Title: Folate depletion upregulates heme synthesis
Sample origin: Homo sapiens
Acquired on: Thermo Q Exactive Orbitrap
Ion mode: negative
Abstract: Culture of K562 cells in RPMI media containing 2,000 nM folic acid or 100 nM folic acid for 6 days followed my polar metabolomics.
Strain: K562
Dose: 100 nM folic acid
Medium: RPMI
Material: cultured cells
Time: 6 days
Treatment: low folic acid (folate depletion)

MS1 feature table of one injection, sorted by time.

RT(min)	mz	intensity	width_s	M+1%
5.56	141.030	2.3e5	20	-
5.56	173.056	1.7e5	17	-
5.56	257.089	1.0e5	13	-
5.59	101.024	7.0e5	46	-
5.59	200.010	4.8e5	32	-
5.59	161.981	4.2e5	43	-
5.59	222.002	2.8e5	38	-
5.59	156.036	1.8e5	30	-
5.59	156.023	1.7e5	28	-
5.59	311.013	8.9e4	22	-
5.59	199.988	8.0e4	24	-
5.61	433.073	7.8e5	14	22
5.63	200.029	4.4e5	22	-
5.63	424.033	3.1e5	37	-
5.63	139.999	2.9e5	39	-
5.63	232.046	2.6e5	17	-
5.63	96.993	2.2e5	43	-
5.63	100.040	2.0e5	46	-
5.63	200.007	2.0e5	26	-
5.63	412.052	1.5e5	48	-
5.63	104.035	1.3e5	17	-
5.63	97.017	9.8e4	28	-
5.63	156.022	8.3e4	28	-
5.67	158.034	2.3e5	46	-
5.67	80.014	2.2e5	37	-
5.67	201.017	1.9e5	39	-
5.67	399.068	1.1e5	39	-
5.67	168.997	9.6e4	43	-
5.67	184.061	8.0e4	17	-
5.70	225.052	1.8e5	43	-
5.70	200.095	1.2e5	24	-
5.70	439.003	8.8e4	27	-
5.70	126.008	7.8e4	30	-
5.74	646.040	1.4e5	22	23
5.77	476.116	1.4e5	14	-
5.77	389.084	1.1e5	21	19
5.77	229.968	9.2e4	35	-
5.77	187.042	8.3e4	20	-
5.81	200.097	1.0e5	15	-
5.81	190.035	1.0e5	33	-
5.81	200.036	9.8e4	11	-
5.81	425.034	8.0e4	22	-
5.83	326.172	1.5e5	21	17
5.85	199.025	4.3e5	30	-
5.85	111.020	2.5e5	15	-
5.85	192.087	2.3e5	15	-
5.85	112.051	1.4e5	132	-
5.85	275.088	1.2e5	40	21
5.85	130.092	1.1e5	11	-
5.85	362.036	7.4e4	29	-
5.87	391.063	1.5e5	25	-
5.88	137.104	7.4e5	17	-
5.88	143.108	4.4e5	225	-
5.88	171.041	2.0e5	17	-
5.88	228.015	1.6e5	27	-
5.88	199.945	1.0e5	11	-
5.88	123.009	8.0e4	37	-
5.95	161.009	4.6e5	46	-
5.95	156.038	1.0e5	35	-
6.06	200.030	1.7e5	11	-
6.06	186.004	9.4e4	54	-
6.06	155.002	7.6e4	24	-
6.10	128.035	6.4e5	11	-
6.10	373.985	1.9e5	15	15
6.10	434.057	1.5e5	17	19
6.10	218.067	1.0e5	17	-
6.12	430.074	2.0e5	14	20
6.12	378.068	1.7e5	15	15
6.14	276.072	3.5e5	19	-
6.14	229.046	2.6e5	16	-
6.14	199.036	1.0e5	48	-
6.17	225.064	9.7e4	16	-
6.21	284.997	2.9e5	17	-
6.21	214.119	1.8e5	20	-
6.24	193.035	3.6e5	43	-
6.24	201.088	2.8e5	13	9
6.24	424.579	1.8e5	15	34
6.26	300.072	1.6e5	28	22
6.28	223.036	2.7e5	25	-
6.28	345.083	1.9e5	21	13
6.28	265.056	8.2e4	27	-
6.32	260.077	1.0e5	22	-
6.32	127.040	9.6e4	33	-
6.43	146.966	3.2e5	15	-
6.43	215.067	2.4e5	13	-
6.43	268.094	1.4e5	22	-
6.43	157.062	9.0e4	13	-
6.50	141.017	1.1e5	24	-
6.50	132.982	8.9e4	28	-
6.50	327.083	7.7e4	26	18
6.52	283.057	5.9e5	10	9
6.52	364.089	1.5e5	12	-
6.52	299.088	9.5e4	11	14
6.54	231.062	1.8e5	11	-
6.54	150.017	1.3e5	11	-
6.54	174.992	9.6e4	17	-
6.54	217.003	9.4e4	13	-
6.57	349.018	3.9e5	5	-
6.57	195.041	2.8e5	9	-
6.57	268.022	1.9e5	10	-
6.57	327.004	1.5e5	8	-
6.57	295.066	1.4e5	10	-
6.57	227.067	1.2e5	5	-
6.57	391.052	1.0e5	9	-
6.57	368.062	9.9e4	9	-
6.57	327.102	9.8e4	6	-
6.57	302.033	9.7e4	9	-
6.57	291.059	9.4e4	9	-
6.57	322.078	9.2e4	6	-
6.57	285.061	9.2e4	8	-
6.57	331.067	8.9e4	6	-
6.57	326.998	8.1e4	6	-
6.57	273.061	7.9e4	8	-
6.57	230.067	7.8e4	8	-
6.59	597.121	3.2e5	5	30
6.59	385.041	2.2e5	12	27
6.59	250.056	2.2e5	11	-
6.59	313.068	1.4e5	10	-
6.59	539.162	1.3e5	8	-
6.59	677.064	1.2e5	6	-
6.59	389.072	9.0e4	12	-
6.59	619.105	8.9e4	4	-
6.59	270.075	7.7e4	10	-
6.61	173.009	5.2e5	15	-
6.61	146.046	4.8e5	11	-
6.61	125.036	4.4e5	11	-
6.61	154.015	4.4e5	11	-
6.61	293.051	3.8e5	10	18
6.61	335.062	3.5e5	10	21
6.61	351.056	3.2e5	9	-
6.61	260.041	3.1e5	12	-
6.61	241.083	3.0e5	6	16
6.61	334.078	2.9e5	9	8
6.61	81.760	2.7e5	9	-
6.61	356.062	2.7e5	14	-
6.61	413.036	2.4e5	10	25
6.61	295.009	2.3e5	7	-
6.61	226.035	1.9e5	9	-
6.61	170.009	1.5e5	22	-
6.61	209.056	1.5e5	9	-
6.61	111.020	1.5e5	9	-
6.61	301.068	1.5e5	10	-
6.61	372.058	1.4e5	8	-
6.61	223.046	1.4e5	6	-
6.61	268.046	1.4e5	8	-
6.61	216.051	1.3e5	6	-
6.61	264.072	1.2e5	10	-
6.61	258.062	1.2e5	37	-
6.61	176.056	1.1e5	9	-
6.61	245.041	1.1e5	6	-
6.61	181.062	9.7e4	6	-
6.61	316.068	9.0e4	8	-
6.61	357.057	8.7e4	6	-
6.61	303.083	8.3e4	8	-
6.61	341.062	8.3e4	9	-
6.61	369.057	7.9e4	6	-
6.61	361.089	7.6e4	14	-
6.61	234.033	7.6e4	13	-
6.63	239.020	7.0e5	9	4
6.63	537.049	8.5e4	6	-
6.64	327.019	6.1e5	10	-
6.64	267.014	5.1e5	8	-
6.64	169.025	4.5e5	11	-
6.64	271.045	3.9e5	13	-
6.64	220.046	2.4e5	11	-
6.64	272.041	2.3e5	19	-
6.64	274.056	2.2e5	13	-
6.64	232.046	2.1e5	10	-
6.64	313.020	2.0e5	11	-
6.64	119.035	1.8e5	11	-
6.64	189.040	1.7e5	28	-
6.64	171.030	1.6e5	11	-
6.64	333.046	1.6e5	10	-
6.64	332.062	1.4e5	19	-
6.64	460.073	1.3e5	12	-
6.64	183.041	1.2e5	15	-
6.64	315.046	1.1e5	6	-
6.64	326.051	1.1e5	9	-
6.64	479.091	1.1e5	6	-
6.64	386.062	1.0e5	13	-
6.64	246.062	1.0e5	18	-
6.64	227.201	1.0e5	6	-
6.64	346.078	1.0e5	6	-
6.64	300.036	9.3e4	6	-
6.64	309.009	9.3e4	6	-
6.64	234.062	8.3e4	6	-
6.64	340.078	8.2e4	10	-
6.64	259.057	8.1e4	10	-
6.64	318.047	8.1e4	6	-
6.64	273.073	7.9e4	6	-
6.64	344.062	7.6e4	13	-
6.64	382.126	7.4e4	10	-
6.64	325.185	7.4e4	6	-
6.66	250.020	3.8e5	9	-
6.68	187.039	6.4e5	9	-
6.68	98.001	5.8e5	11	-
6.68	187.053	5.7e5	9	-
6.68	199.025	5.6e5	13	-
6.68	309.036	5.5e5	11	24
6.68	128.011	4.8e5	13	-
6.68	142.998	4.3e5	13	-
6.68	103.004	4.3e5	17	-
6.68	187.007	3.9e5	9	-
6.68	202.035	3.5e5	11	-
6.68	256.046	3.2e5	16	-
6.68	563.090	2.8e5	10	-
6.68	101.024	2.7e5	11	-
6.68	152.035	2.4e5	11	-
6.68	258.025	2.3e5	6	-
6.68	286.057	2.3e5	12	-
6.68	303.035	2.3e5	16	-
6.68	349.041	2.2e5	5	-
6.68	96.993	2.2e5	6	-
6.68	251.077	2.0e5	4	-
6.68	154.946	1.8e5	11	-
6.68	112.004	1.6e5	11	-
6.68	229.035	1.6e5	6	-
6.68	398.112	1.4e5	6	-
6.68	273.025	1.3e5	6	-
6.68	225.040	1.3e5	10	-
6.68	87.045	1.1e5	13	-
6.68	306.076	1.1e5	6	-
6.68	419.042	1.1e5	4	-
6.68	239.067	1.1e5	6	-
6.68	276.036	1.0e5	13	-
6.68	312.036	1.0e5	12	-
6.68	383.043	1.0e5	4	-
6.68	396.031	9.9e4	13	-
6.68	327.102	9.3e4	4	-
6.68	421.063	9.0e4	4	-
6.68	371.073	8.7e4	6	-
6.68	359.062	8.6e4	6	-
6.68	358.078	8.5e4	12	-
6.70	342.046	3.8e5	15	-
6.70	343.031	3.4e5	10	26
6.70	607.053	2.4e5	11	40
6.70	304.067	1.9e5	12	-
6.71	233.030	7.6e5	49	-
6.71	265.002	6.5e5	9	-
6.71	151.999	3.7e5	15	-
6.71	136.988	3.7e5	13	-
6.71	340.067	3.1e5	14	-
6.71	175.024	3.1e5	11	-
6.71	180.975	3.0e5	15	-
6.71	152.983	2.8e5	9	-
6.71	145.014	2.6e5	22	-
6.71	299.041	2.3e5	7	-
6.71	71.014	2.3e5	19	-
6.71	271.007	2.2e5	9	-
6.71	413.013	2.1e5	9	-
6.71	321.046	1.9e5	11	5
6.71	297.073	1.8e5	10	-
6.71	245.030	1.6e5	10	-
6.71	230.030	1.6e5	13	-
6.71	342.083	1.3e5	15	-
6.71	414.016	1.0e5	6	-
6.71	317.062	9.2e4	14	-
6.71	289.056	9.1e4	48	-
6.71	227.019	8.9e4	6	-
6.71	295.020	8.7e4	6	-
6.71	311.052	8.6e4	6	-
6.71	269.029	8.4e4	11	-
6.71	305.014	7.6e4	4	-
6.75	253.046	5.8e5	12	18
6.75	347.062	3.4e5	52	-
6.75	345.046	3.3e5	11	-
6.75	370.041	2.2e5	11	9
6.75	90.028	1.7e5	11	-
6.75	88.004	1.7e5	24	-
6.75	259.046	1.4e5	30	-
6.75	601.036	1.1e5	7	-
6.75	456.078	1.0e5	7	-
6.75	302.052	1.0e5	32	-
6.75	232.046	9.8e4	10	-
6.75	296.052	9.4e4	7	-
6.75	231.032	9.0e4	6	-
6.77	247.046	5.5e5	17	15
6.77	230.067	8.4e4	12	-
6.79	228.051	2.7e5	16	-
6.79	208.054	2.6e5	19	-
6.79	224.028	2.3e5	18	-
6.79	240.015	2.3e5	11	-
6.79	247.009	2.3e5	7	-
6.79	346.041	2.2e5	12	-
6.79	317.051	2.1e5	9	-
6.79	102.020	2.0e5	13	-
6.79	112.040	1.5e5	9	-
6.79	237.061	1.3e5	13	-
6.79	220.178	1.2e5	10	-
6.79	316.039	1.1e5	20	-
6.79	224.020	1.0e5	3	-
6.79	283.009	9.5e4	10	-
6.79	401.073	8.4e4	9	-
6.82	131.035	2.6e5	22	-
6.82	173.026	2.6e5	7	-
6.82	343.078	2.6e5	12	-
6.82	141.007	2.0e5	13	-
6.82	124.004	1.9e5	43	-
6.82	360.057	1.8e5	12	-
6.82	288.036	1.1e5	15	-
6.82	329.099	9.7e4	18	-
6.82	257.030	8.9e4	14	-
6.82	243.061	8.5e4	9	-
6.82	408.078	8.3e4	7	-
6.82	324.036	7.7e4	23	-
6.84	271.026	5.9e5	11	15
6.84	260.077	1.3e5	11	-
6.86	171.041	3.0e5	24	-
6.86	193.035	2.3e5	15	-
6.86	120.012	1.5e5	11	-
6.86	242.030	1.3e5	18	-
6.86	255.062	1.3e5	14	-
6.86	101.061	1.2e5	43	-
6.86	270.030	1.2e5	11	-
6.86	117.019	1.2e5	35	-
6.86	155.046	1.1e5	13	-
6.86	87.045	1.0e5	63	-
6.86	333.094	9.5e4	14	-
6.86	291.053	9.5e4	9	-
6.86	161.045	8.5e4	17	-
6.86	157.025	7.9e4	15	-
6.89	72.993	3.3e5	13	-
6.89	320.062	2.6e5	56	-
6.89	147.030	2.2e5	26	-
6.89	245.011	1.8e5	10	-
6.89	101.005	1.7e5	11	-
6.89	288.044	1.2e5	11	28
6.89	307.048	1.1e5	4	-
6.89	112.004	1.0e5	15	-
6.89	88.040	9.8e4	11	-
6.89	277.037	9.3e4	9	-
6.89	74.991	8.3e4	9	-
6.89	178.982	8.2e4	11	-
6.89	246.042	7.8e4	11	-
6.93	315.036	6.2e5	21	-
6.93	184.036	5.9e5	15	-
6.93	162.041	3.1e5	13	-
6.93	153.019	2.1e5	15	-
6.93	373.089	1.7e5	14	-
6.93	179.010	1.1e5	15	-
6.93	292.029	8.1e4	14	-
6.93	234.062	7.7e4	10	-
6.95	329.051	8.3e4	16	-
6.95	394.050	7.9e4	11	-
6.95	256.959	7.5e4	15	-
6.97	76.970	3.4e5	93	-
6.97	213.051	1.9e5	22	-
6.97	234.025	1.7e5	13	-
6.97	218.047	1.4e5	11	-
6.97	206.018	1.4e5	13	-
6.97	235.121	1.2e5	70	-
6.97	170.046	1.1e5	22	-
6.97	248.973	9.2e4	27	-
6.97	275.021	8.1e4	13	-
6.97	221.030	7.7e4	17	-
6.99	283.057	2.1e5	32	12
7.00	166.054	4.3e5	89	-
7.00	134.046	3.4e5	15	-
7.00	122.085	3.3e5	13	-
7.00	417.068	3.0e5	21	21
7.00	96.009	2.6e5	33	-
7.00	168.030	2.3e5	24	-
7.00	214.036	1.8e5	24	-
7.00	329.062	1.4e5	17	33
7.00	241.046	1.3e5	16	-
7.00	73.029	1.2e5	43	-
7.00	179.994	1.2e5	22	-
7.00	190.517	9.6e4	17	-
7.00	209.020	9.1e4	11	-
7.00	240.062	7.6e4	12	-
7.02	270.073	2.9e5	16	16
7.02	285.025	9.9e4	16	-
7.04	301.020	7.7e5	20	11
7.04	263.041	7.4e5	29	-
7.04	382.042	4.9e5	22	23
7.04	362.073	2.6e5	38	11
7.04	313.020	2.6e5	17	15
7.04	221.067	2.3e5	12	-
7.04	244.046	2.1e5	18	-
7.04	374.073	1.7e5	20	14
7.04	313.056	1.7e5	15	-
7.04	255.051	1.3e5	27	-
7.04	334.058	1.1e5	11	-
7.04	227.201	9.3e4	28	-
7.04	122.967	8.5e4	33	-
7.08	274.065	1.1e5	13	-
7.08	309.046	9.5e4	23	-
7.08	361.089	8.9e4	19	8
7.08	268.057	8.5e4	14	-
7.08	187.097	8.0e4	17	-
7.08	400.089	7.8e4	23	-
7.11	218.030	2.9e5	17	-
7.11	85.029	1.9e5	22	-
7.11	265.056	1.5e5	19	-
7.11	172.958	1.4e5	35	-
7.11	212.068	1.4e5	15	-
7.11	388.052	1.4e5	21	17
7.11	140.035	1.1e5	30	-
7.11	242.067	7.7e4	34	-
7.13	413.036	1.1e5	16	-
